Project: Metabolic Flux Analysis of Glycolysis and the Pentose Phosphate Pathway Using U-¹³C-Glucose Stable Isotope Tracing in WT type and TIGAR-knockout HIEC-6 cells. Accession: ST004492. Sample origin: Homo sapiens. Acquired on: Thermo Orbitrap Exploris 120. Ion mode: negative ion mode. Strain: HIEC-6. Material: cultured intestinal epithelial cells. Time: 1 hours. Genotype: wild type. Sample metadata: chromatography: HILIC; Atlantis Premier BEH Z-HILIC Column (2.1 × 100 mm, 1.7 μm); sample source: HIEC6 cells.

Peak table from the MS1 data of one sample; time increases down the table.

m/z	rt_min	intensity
117.929	1.08	9.9e5
316.890	1.08	2.6e5
275.961	1.08	2.5e5
263.007	1.08	2.2e5
216.854	1.09	1.2e6
135.895	1.09	4.5e5
411.104	1.09	2.6e5
241.025	1.09	2.4e5
354.052	1.09	2.3e5
265.069	1.09	1.6e5
389.122	1.09	6.2e5
168.989	1.09	6.0e5
205.048	1.09	5.1e5
264.981	1.09	3.7e5
101.061	1.09	3.3e5
299.007	1.09	2.1e5
433.086	1.09	1.8e5
283.992	1.09	1.8e5
120.032	1.09	1.6e5
287.051	1.09	5.2e5
322.984	1.09	3.9e5
300.005	1.09	3.7e5
268.044	1.10	4.7e5
136.892	1.10	1.1e6
163.840	1.11	5.1e5
217.854	1.11	2.4e5
158.939	1.11	1.7e6
136.892	1.11	1.2e6
114.934	1.11	4.4e5
118.927	1.11	2.8e5
183.062	1.11	1.8e5
160.936	1.12	1.1e6
165.838	1.12	4.1e5
114.934	1.13	3.9e5
160.936	1.14	1.1e6
165.837	1.14	5.3e5
163.840	1.14	5.1e5
114.934	1.14	4.3e5
114.949	1.14	2.9e5
211.929	1.14	1.9e5
522.284	1.14	1.7e5
191.984	1.15	2.4e5
92.928	1.15	1.6e5
119.947	1.16	2.4e5
117.929	1.16	9.6e5
134.047	1.17	3.4e5
158.939	1.18	1.5e6
234.976	1.18	1.2e6
118.927	1.18	2.5e5
73.029	1.18	2.4e5
163.840	1.18	4.7e5
142.925	1.19	3.1e5
114.934	1.19	4.4e5
134.047	1.20	3.7e5
136.892	1.20	9.4e5
183.066	1.20	5.5e5
114.949	1.20	2.6e5
120.032	1.20	1.5e5
132.900	1.20	1.5e5
114.934	1.21	3.7e5
82.954	1.22	2.4e5
599.320	1.22	1.0e6
619.289	1.22	2.3e5
135.012	1.23	5.4e5
191.984	1.23	2.3e5
163.840	1.23	4.7e5
135.895	1.23	3.3e5
165.837	1.23	4.4e5
82.954	1.24	1.7e6
84.951	1.24	5.4e5
167.932	1.24	2.3e5
136.892	1.26	7.9e5
118.927	1.27	2.3e5
600.324	1.27	3.1e5
114.949	1.27	2.3e5
135.895	1.27	3.1e5
117.929	1.28	8.9e5
92.928	1.29	1.8e5
136.892	1.30	8.1e5
133.992	1.30	2.9e5
191.984	1.30	2.4e5
120.032	1.30	1.8e5
160.936	1.31	1.1e6
168.989	1.31	4.9e5
154.947	1.31	2.2e5
181.051	1.31	1.7e5
198.088	1.32	2.3e5
118.927	1.32	2.3e5
136.892	1.32	8.0e5
163.840	1.32	4.1e5
73.029	1.33	2.3e5
144.866	1.33	1.8e5
136.892	1.35	8.5e5
226.830	1.35	6.0e5
118.927	1.35	2.5e5
163.840	1.35	3.6e5
597.305	1.35	3.3e5
114.949	1.35	2.5e5
198.088	1.36	1.1e6
160.936	1.36	1.0e6
279.039	1.37	4.4e5
243.062	1.37	1.3e6
85.004	1.37	2.6e5
200.056	1.37	1.9e5
160.936	1.37	1.0e6
135.895	1.37	3.0e5
117.929	1.38	9.6e5
114.934	1.38	4.3e5
119.947	1.38	3.0e5
168.989	1.38	5.1e5
251.970	1.39	1.6e5
135.031	1.39	1.3e6
92.928	1.39	2.0e5
73.029	1.39	2.0e5
112.052	1.39	1.6e5
136.892	1.42	7.2e5
117.929	1.42	9.5e5
121.030	1.43	9.6e5
112.052	1.43	5.9e5
99.926	1.43	2.2e5
114.934	1.44	4.6e5
192.067	1.44	2.3e5
271.940	1.44	2.7e5
118.927	1.44	2.7e5
136.892	1.45	6.9e5
160.936	1.46	9.2e5
83.025	1.46	1.8e5
135.895	1.46	2.6e5
116.972	1.47	2.8e5
110.976	1.47	2.2e5
201.025	1.47	2.2e5
83.025	1.48	1.7e5
154.947	1.49	2.4e5
234.976	1.49	1.4e6
119.947	1.49	2.5e5
141.017	1.50	1.2e6
136.892	1.50	6.5e5
135.895	1.50	2.4e5
160.935	1.51	1.0e6
114.934	1.51	4.2e5
191.984	1.51	2.5e5
118.927	1.51	2.2e5
117.929	1.51	8.3e5
119.947	1.51	2.5e5
234.991	1.51	2.1e5
114.934	1.52	3.6e5
191.984	1.52	2.8e5
121.030	1.52	2.7e5
209.046	1.53	6.7e5
114.949	1.53	2.4e5
211.929	1.53	2.0e5
119.947	1.54	2.7e5
160.936	1.54	8.7e5
201.025	1.54	2.2e5
170.833	1.54	1.6e5
146.966	1.55	7.3e5
208.119	1.56	5.3e5
144.866	1.56	3.4e5
190.859	1.56	2.9e5
146.863	1.56	2.6e5
192.856	1.56	2.1e5
143.991	1.56	1.8e5
217.878	1.57	8.9e5
161.914	1.57	8.1e5
141.017	1.57	7.7e5
200.908	1.57	5.0e5
240.925	1.57	2.6e5
73.029	1.57	2.5e5
641.091	1.58	1.8e5
201.906	1.59	8.4e5
168.989	1.59	6.1e5
587.828	1.59	4.7e5
502.850	1.59	4.2e5
456.839	1.59	3.4e5
672.805	1.59	3.2e5
162.914	1.59	2.1e5
247.898	1.59	1.4e6
231.944	1.59	1.0e6
115.921	1.59	5.9e5
203.074	1.59	2.1e5
153.909	1.59	1.9e5
286.884	1.59	1.9e5
518.824	1.59	1.8e5
159.919	1.59	1.7e5
154.916	1.59	1.7e5
161.914	1.60	1.7e6
203.087	1.60	1.6e6
401.899	1.60	8.6e5
245.886	1.60	5.2e5
316.921	1.60	4.7e5
656.831	1.60	3.3e5
371.861	1.60	2.9e5
472.813	1.60	2.2e5
626.794	1.60	2.1e5
757.783	1.60	1.9e5
134.047	1.60	1.6e5
201.071	1.60	7.0e5
571.854	1.60	4.3e5
417.873	1.60	3.9e5
334.978	1.60	3.6e5
